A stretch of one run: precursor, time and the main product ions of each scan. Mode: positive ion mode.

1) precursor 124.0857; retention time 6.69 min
strong (>30%): 124.0866
medium (5-30%): 98.0055

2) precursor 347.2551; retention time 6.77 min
strong (>30%): 347.2559
weak (<5%): 175.0427 135.0829 345.2605 231.0588 210.9858 234.1449

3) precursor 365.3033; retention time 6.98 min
strong (>30%): 365.3036
medium (5-30%): 206.0252 121.0979 251.1065 149.1002 352.1321
weak (<5%): 170.0565 363.1530

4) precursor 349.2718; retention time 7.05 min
strong (>30%): 349.2725
weak (<5%): 347.2735

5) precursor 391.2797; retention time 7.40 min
strong (>30%): 391.2820
medium (5-30%): 331.2568 378.2295
weak (<5%): 218.0988 230.1279 324.0782 340.2206 252.1507 233.8963 222.8651 377.3483 200.1723 142.9844 389.3057 250.0692 116.9823 334.2748

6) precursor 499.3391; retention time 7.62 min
strong (>30%): 499.3419
medium (5-30%): 189.0546 333.2728 91.0525 374.1918 439.2309 417.3979 156.1062
weak (<5%): 121.0954

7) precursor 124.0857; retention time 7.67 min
strong (>30%): 124.0846
medium (5-30%): 83.0591

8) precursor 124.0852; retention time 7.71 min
strong (>30%): 124.0852
medium (5-30%): 83.0573 81.0689

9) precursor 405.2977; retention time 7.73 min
strong (>30%): 405.2982
medium (5-30%): 331.2593
weak (<5%): 332.2652 334.3406 237.1178 189.1623 399.8783 385.3335 333.2662 376.2449 193.0790 403.1390 403.3403 331.1855 403.3066

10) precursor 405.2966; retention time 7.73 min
strong (>30%): 405.2968
medium (5-30%): 331.2574
weak (<5%): 109.1025 191.1761 289.1378 332.2645 194.1938 403.2239 163.0734 266.2597 81.0737 388.3560 360.3160 402.8921 331.2114 188.1116

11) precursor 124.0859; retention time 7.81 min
strong (>30%): 124.0850
medium (5-30%): 124.0351 123.0920
weak (<5%): 123.9640

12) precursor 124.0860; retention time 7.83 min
strong (>30%): 124.0858
medium (5-30%): 84.0415

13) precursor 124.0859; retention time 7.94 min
strong (>30%): 124.0845
medium (5-30%): 83.0577 112.0327

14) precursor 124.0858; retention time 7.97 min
strong (>30%): 124.0857
medium (5-30%): 124.0518 123.0882

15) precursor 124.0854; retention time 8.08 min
strong (>30%): 124.0852
medium (5-30%): 83.0584
weak (<5%): 107.0589

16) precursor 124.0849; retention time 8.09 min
strong (>30%): 124.0845
medium (5-30%): 83.0600 84.0586

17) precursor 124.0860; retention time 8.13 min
strong (>30%): 124.0856
medium (5-30%): 83.0637

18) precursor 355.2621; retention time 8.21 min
strong (>30%): 355.2642
medium (5-30%): 285.3013 319.2399 81.0695 284.2959 259.1679 308.8914 142.1236 171.1153 175.1486 245.1549 261.1893 197.0425 256.2125 95.0850 225.1944 315.3154 129.0701 191.1848 247.1630
weak (<5%): 83.0845 101.0456 119.0855 299.1692 320.2489 173.1383 187.1498 127.1445

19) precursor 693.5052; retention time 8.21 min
strong (>30%): 693.5117 413.2689
medium (5-30%): 414.2679 355.2689 520.5327 145.0973 177.1494 522.5388
weak (<5%): 311.2887 690.5294 431.2720 521.5306 691.5217 691.5661 188.1526 264.2517 340.1844 356.2747 369.1635 258.2431 416.3268 147.1172 199.1466 277.1914 690.6251 283.2201 312.0593 161.1351

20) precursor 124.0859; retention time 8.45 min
strong (>30%): 124.0866
medium (5-30%): 83.0589

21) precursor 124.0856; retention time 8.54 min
strong (>30%): 124.0850
medium (5-30%): 83.0576
weak (<5%): 84.0422

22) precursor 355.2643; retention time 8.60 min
strong (>30%): 355.2676
medium (5-30%): 109.0607 145.1022 95.0841 159.1075 123.0749 128.0599 135.1147 133.1025 213.1851 256.1924 105.0696 169.0991 91.0505 117.0658 146.1021 115.0528 186.1219 214.1728 215.1513 247.1707 353.2253 201.1445
weak (<5%): 212.1428

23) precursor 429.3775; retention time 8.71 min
strong (>30%): 429.3793 165.0912
medium (5-30%): 163.1134 166.0977 191.1076 205.1243 317.2570 427.3024 303.2347 177.0934
weak (<5%): 201.1294 247.1699 207.1442 412.3772 411.3649 427.2273 175.1121 164.1167 289.2189 203.1107 119.0848 109.1022 215.1438 219.1402 383.3744 191.1520 149.0982 167.0718

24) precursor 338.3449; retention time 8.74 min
strong (>30%): 338.3458
medium (5-30%): 112.1145 268.3004 320.3364 85.1034 250.1029 142.1705
weak (<5%): 222.1517 228.2729 82.0634

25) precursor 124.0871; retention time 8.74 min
strong (>30%): 124.0876
medium (5-30%): 83.0590

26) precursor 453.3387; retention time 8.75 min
strong (>30%): 453.3385 187.0391
medium (5-30%): 205.0477 413.2605 450.3711 94.0746 277.0522
weak (<5%): 240.1828 451.2952 123.0395 433.3605 433.1135

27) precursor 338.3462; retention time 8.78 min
strong (>30%): 338.3454
weak (<5%): 319.2499 111.0883 137.1060 321.2897 84.0806 109.1016 268.2968 320.3500 100.0747 196.0716 275.2763 310.3522 97.1056 189.0913 334.3632 321.3363

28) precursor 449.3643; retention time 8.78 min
strong (>30%): 449.3645
medium (5-30%): 333.2791
weak (<5%): 187.0400 391.1679 301.1814 187.0145 184.2120 335.1179 279.0947 446.9248 446.1492 443.9782 445.6876

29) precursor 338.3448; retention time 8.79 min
strong (>30%): 338.3441
weak (<5%): 224.2159 125.0958 101.0591 173.0116 231.1073 177.1622 128.1082 121.1009 310.3513 280.0969 320.3212 321.1652

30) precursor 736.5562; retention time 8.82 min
strong (>30%): 736.5601 454.2960
medium (5-30%): 455.3011 456.2953 436.2780 414.3145 416.3100
weak (<5%): 81.0629 153.1014 313.2777 454.3676 680.5798 121.0895 217.2052 258.1562 733.2912 456.3369 433.2773 697.5744 429.2717 574.5338 733.5344 420.9452 720.3636 95.0840 147.1189 209.1386 458.3188

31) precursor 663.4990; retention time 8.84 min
strong (>30%): 663.4995
medium (5-30%): 576.4620 421.2790 128.0330 577.4667
weak (<5%): 334.2362 646.4803 661.5453 335.2444 601.5118 646.6697 360.2715 575.8828 95.0840 387.1952 429.2499 601.4799 368.3619 296.2755 327.3048 422.2875 495.4044 661.4475 175.1497 294.2394 358.2867 239.2269 661.5079

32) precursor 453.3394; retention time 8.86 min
strong (>30%): 187.0380 453.3393
medium (5-30%): 205.0493 289.2216 95.0827 122.0953 186.9930 189.0370 281.1026
weak (<5%): 284.1208 123.0475 394.2039 99.0435 206.0815

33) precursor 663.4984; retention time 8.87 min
strong (>30%): 663.4992
medium (5-30%): 421.2721 128.0313
weak (<5%): 342.2212 422.2834 578.4750 97.0622 75.0530 140.1019 175.1313 334.2651 439.1890 630.3843 291.2044 124.0880 255.2030 403.2614 492.3425 626.4996 584.3997 631.4505 357.2841 452.3957 661.5555 355.2753 381.3175 628.5239 659.6270

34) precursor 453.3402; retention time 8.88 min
strong (>30%): 187.0380 453.3441
medium (5-30%): 188.0409
weak (<5%): 188.0606 408.3272 167.0328 228.0541 451.3590 189.0405 451.1684 203.1046 135.1191 205.0401

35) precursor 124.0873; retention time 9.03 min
strong (>30%): 124.0870
medium (5-30%): 108.0587

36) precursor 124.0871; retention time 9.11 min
strong (>30%): 124.0865
weak (<5%): 105.9648

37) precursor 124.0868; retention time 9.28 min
strong (>30%): 124.0874
medium (5-30%): 123.9653 124.0391

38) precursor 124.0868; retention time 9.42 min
strong (>30%): 124.0871
medium (5-30%): 83.0596

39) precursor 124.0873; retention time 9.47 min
strong (>30%): 124.0877
weak (<5%): 107.0595

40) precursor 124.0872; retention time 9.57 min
strong (>30%): 124.0885
medium (5-30%): 83.0579 84.0551

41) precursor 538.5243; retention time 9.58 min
strong (>30%): 264.2713
medium (5-30%): 520.5159 265.2740 282.2819 252.2696 521.5168
weak (<5%): 502.4961 522.5226 490.5081

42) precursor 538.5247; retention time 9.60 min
strong (>30%): 264.2699
medium (5-30%): 520.5153 265.2740 282.2838 252.2690 521.5129 502.4991 96.0796
weak (<5%): 492.5007

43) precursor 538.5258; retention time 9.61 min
strong (>30%): 264.2703
medium (5-30%): 520.5161 265.2758 282.2818 252.2731
weak (<5%): 521.5125 503.5051

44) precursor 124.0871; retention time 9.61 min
strong (>30%): 124.0882
medium (5-30%): 107.0632
weak (<5%): 121.0743

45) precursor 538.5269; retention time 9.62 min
strong (>30%): 264.2708
medium (5-30%): 520.5152 265.2747 252.2704 282.2798
weak (<5%): 521.5171 283.2816 93.0694

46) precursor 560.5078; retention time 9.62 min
strong (>30%): 560.5082
medium (5-30%): 264.2718 282.2771
weak (<5%): 502.9554 310.3095 289.2532 483.2483 461.3716 123.0369 293.2458 558.4249 327.3494 295.8808 557.3822

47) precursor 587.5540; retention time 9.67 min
strong (>30%): 587.5582
weak (<5%): 311.2959 584.5343 190.1718 545.3493 255.2361 585.4902 401.3535 425.2180 585.5583 203.1063 233.1523 308.1102 585.2408 451.4196 197.0813 256.0700 87.0932 584.4440 584.5709 566.5432 418.2026 567.3045 580.0694

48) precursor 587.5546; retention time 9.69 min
strong (>30%): 587.5563
weak (<5%): 283.2661 584.5449 585.5033 255.2356 123.0393 264.2838 207.0989 107.0816 584.4175 401.3040 448.1669 358.3691 566.6221 580.8676 79.0502 458.6570 227.2122 437.3405 489.4321 574.3980 266.2791 304.6864 474.1522 529.3024 268.1090 440.1991 500.3623

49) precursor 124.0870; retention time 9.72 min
strong (>30%): 124.0872
medium (5-30%): 83.0616

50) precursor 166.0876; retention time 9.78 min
strong (>30%): 120.0813 166.0883
medium (5-30%): 149.0611 124.0885
weak (<5%): 121.0820 125.0919

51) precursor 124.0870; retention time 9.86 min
strong (>30%): 124.0870
weak (<5%): 83.0722

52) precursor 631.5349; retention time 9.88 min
strong (>30%): 631.5334
medium (5-30%): 629.5188
weak (<5%): 323.2599 562.5457 321.2389 524.3431 298.3114 123.0397 195.1065 351.1785 381.2241 609.9242 628.5768 320.2319 175.1329 311.2941 467.3066 497.8186 197.0798 271.1103 321.1525 351.2225 386.9741 628.5392 278.9755 311.1607 319.2321 322.2411

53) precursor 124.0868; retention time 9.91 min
strong (>30%): 124.0871
weak (<5%): 107.0525

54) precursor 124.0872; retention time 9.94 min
strong (>30%): 124.0876
weak (<5%): 107.0580

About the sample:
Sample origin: Homo sapiens
Mass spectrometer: maXis
This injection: extract: methanol-water (1:1); material: feces; method: reverse phase C18, ESI positive, maXis II; clinical group: healthy
Data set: twin study
Keywords: fecal, NAFLD, twins
Accession: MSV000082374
